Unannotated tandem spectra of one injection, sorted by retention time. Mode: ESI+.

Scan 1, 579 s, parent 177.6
80.9 <0.03> 93.0 <0.02> 94.9 <0.09> 106.9 <0.10> 109.0 <0.02> 120.9 <0.31> 130.9 <0.13> 132.9 <0.14> 134.9 <0.13> 135.9 <0.08> 148.9 <1.00> 158.9 <0.65> 160.0 <0.03> 167.9 <0.02>

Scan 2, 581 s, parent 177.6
80.8 <0.04> 92.9 <0.02> 94.9 <0.08> 106.9 <0.12> 108.9 <0.03> 118.9 <0.03> 120.9 <0.34> 130.9 <0.15> 132.9 <0.12> 135.0 <0.15> 135.8 <0.08> 148.9 <1.00> 158.9 <0.63> 160.0 <0.03>

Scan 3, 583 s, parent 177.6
80.9 <0.05> 92.9 <0.03> 94.9 <0.12> 106.9 <0.17> 109.0 <0.03> 120.9 <0.42> 130.9 <0.13> 132.8 <0.12> 135.0 <0.16> 135.9 <0.05> 148.9 <1.00> 158.9 <0.51>

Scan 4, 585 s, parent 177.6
80.9 <0.03> 93.0 <0.02> 94.9 <0.10> 106.9 <0.11> 109.0 <0.03> 120.9 <0.34> 131.0 <0.11> 132.9 <0.11> 135.0 <0.15> 135.8 <0.04> 148.9 <1.00> 158.9 <0.51>

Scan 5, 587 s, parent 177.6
80.9 <0.04> 93.0 <0.03> 94.9 <0.10> 106.9 <0.15> 108.9 <0.03> 121.0 <0.38> 130.9 <0.13> 132.8 <0.14> 135.0 <0.16> 135.8 <0.05> 148.9 <1.00> 158.9 <0.53>

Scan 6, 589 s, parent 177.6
80.8 <0.03> 94.9 <0.08> 106.9 <0.09> 120.9 <0.26> 130.9 <0.10> 132.9 <0.08> 134.9 <0.11> 135.8 <0.07> 148.9 <1.00> 158.9 <0.48> 160.0 <0.02>

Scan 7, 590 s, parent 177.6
80.9 <0.04> 92.9 <0.03> 94.9 <0.12> 106.9 <0.15> 109.0 <0.03> 119.0 <0.02> 120.9 <0.44> 130.9 <0.15> 132.9 <0.14> 135.0 <0.17> 135.8 <0.07> 148.9 <1.00> 158.9 <0.58>

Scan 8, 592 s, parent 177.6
80.9 <0.04> 92.9 <0.02> 94.9 <0.11> 106.9 <0.14> 109.0 <0.03> 118.9 <0.02> 120.9 <0.40> 130.9 <0.14> 132.8 <0.15> 135.0 <0.18> 135.8 <0.07> 148.9 <1.00> 158.9 <0.60> 159.9 <0.02>

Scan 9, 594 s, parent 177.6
80.8 <0.03> 92.9 <0.02> 94.9 <0.10> 106.9 <0.11> 109.0 <0.03> 120.9 <0.30> 130.9 <0.11> 132.9 <0.11> 134.9 <0.13> 135.8 <0.05> 148.9 <1.00> 158.9 <0.44>

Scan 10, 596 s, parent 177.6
80.9 <0.03> 94.9 <0.09> 106.9 <0.11> 108.9 <0.03> 119.0 <0.02> 120.9 <0.31> 130.9 <0.14> 132.9 <0.11> 135.0 <0.13> 135.8 <0.06> 148.9 <1.00> 158.9 <0.57> 160.0 <0.02>

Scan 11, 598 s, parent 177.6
81.0 <0.03> 94.9 <0.06> 106.9 <0.09> 120.9 <0.23> 131.0 <0.08> 132.8 <0.08> 135.0 <0.10> 135.8 <0.05> 148.9 <1.00> 158.9 <0.42>

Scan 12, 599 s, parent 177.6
80.9 <0.04> 92.9 <0.02> 94.9 <0.10> 106.9 <0.13> 109.0 <0.03> 119.0 <0.02> 120.9 <0.39> 130.9 <0.15> 132.9 <0.13> 135.0 <0.16> 135.8 <0.06> 148.9 <1.00> 158.9 <0.55>

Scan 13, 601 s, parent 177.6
80.9 <0.04> 93.0 <0.02> 94.9 <0.11> 106.9 <0.14> 108.9 <0.03> 120.9 <0.37> 130.9 <0.14> 132.8 <0.12> 134.9 <0.17> 135.9 <0.06> 148.9 <1.00> 158.9 <0.54>

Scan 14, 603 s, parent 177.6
80.8 <0.04> 92.9 <0.02> 94.9 <0.10> 106.9 <0.12> 109.0 <0.03> 120.9 <0.35> 130.9 <0.12> 132.8 <0.09> 134.9 <0.15> 135.9 <0.04> 148.9 <1.00> 158.9 <0.48>

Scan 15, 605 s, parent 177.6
81.0 <0.03> 94.9 <0.09> 106.9 <0.10> 108.9 <0.02> 119.0 <0.02> 120.9 <0.29> 130.8 <0.13> 132.9 <0.12> 135.0 <0.14> 135.9 <0.07> 148.9 <1.00> 158.9 <0.58> 160.0 <0.02>

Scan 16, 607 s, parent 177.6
80.9 <0.05> 92.9 <0.02> 94.9 <0.10> 106.9 <0.14> 109.0 <0.03> 118.9 <0.03> 120.9 <0.35> 130.9 <0.13> 132.8 <0.16> 134.9 <0.15> 135.8 <0.07> 148.9 <1.00> 158.9 <0.62> 160.0 <0.02> 168.1 <0.02>

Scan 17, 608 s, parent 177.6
80.9 <0.04> 92.9 <0.02> 94.9 <0.09> 106.9 <0.12> 108.9 <0.03> 118.9 <0.02> 120.9 <0.31> 130.8 <0.15> 132.8 <0.16> 134.9 <0.13> 135.8 <0.07> 148.9 <1.00> 158.9 <0.63>

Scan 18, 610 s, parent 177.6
80.9 <0.03> 94.9 <0.08> 106.9 <0.10> 109.0 <0.03> 121.0 <0.27> 131.0 <0.13> 132.9 <0.12> 135.0 <0.13> 135.8 <0.06> 148.9 <1.00> 158.9 <0.49> 160.0 <0.02>

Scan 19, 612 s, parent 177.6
80.9 <0.04> 94.9 <0.09> 106.9 <0.11> 109.0 <0.03> 120.9 <0.29> 130.9 <0.11> 132.9 <0.11> 135.0 <0.14> 135.9 <0.04> 148.9 <1.00> 158.9 <0.48>

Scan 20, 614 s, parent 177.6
80.9 <0.03> 94.9 <0.07> 106.9 <0.10> 109.0 <0.02> 119.0 <0.02> 120.9 <0.29> 130.9 <0.11> 132.9 <0.13> 134.9 <0.14> 135.8 <0.06> 148.9 <1.00> 158.9 <0.55>

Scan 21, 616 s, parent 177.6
80.9 <0.04> 93.0 <0.02> 94.9 <0.09> 106.9 <0.13> 108.9 <0.03> 118.9 <0.02> 120.9 <0.33> 130.9 <0.14> 132.9 <0.16> 135.0 <0.15> 135.8 <0.06> 148.9 <1.00> 158.9 <0.54>

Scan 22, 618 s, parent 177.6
80.9 <0.04> 93.0 <0.02> 94.9 <0.09> 98.9 <0.02> 106.9 <0.11> 109.0 <0.03> 119.0 <0.02> 121.0 <0.30> 130.9 <0.15> 132.8 <0.15> 134.9 <0.15> 135.8 <0.06> 148.9 <1.00> 150.9 <0.02> 158.9 <0.59>

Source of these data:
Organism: Hirudo medicinalis
Mass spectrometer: LTQ FT
Material: P cell in ganglion
Method: targeted MS/MS
Dataset: Leech Ganglia small metabolites nanoDESI-MS/MS and Standards
MassIVE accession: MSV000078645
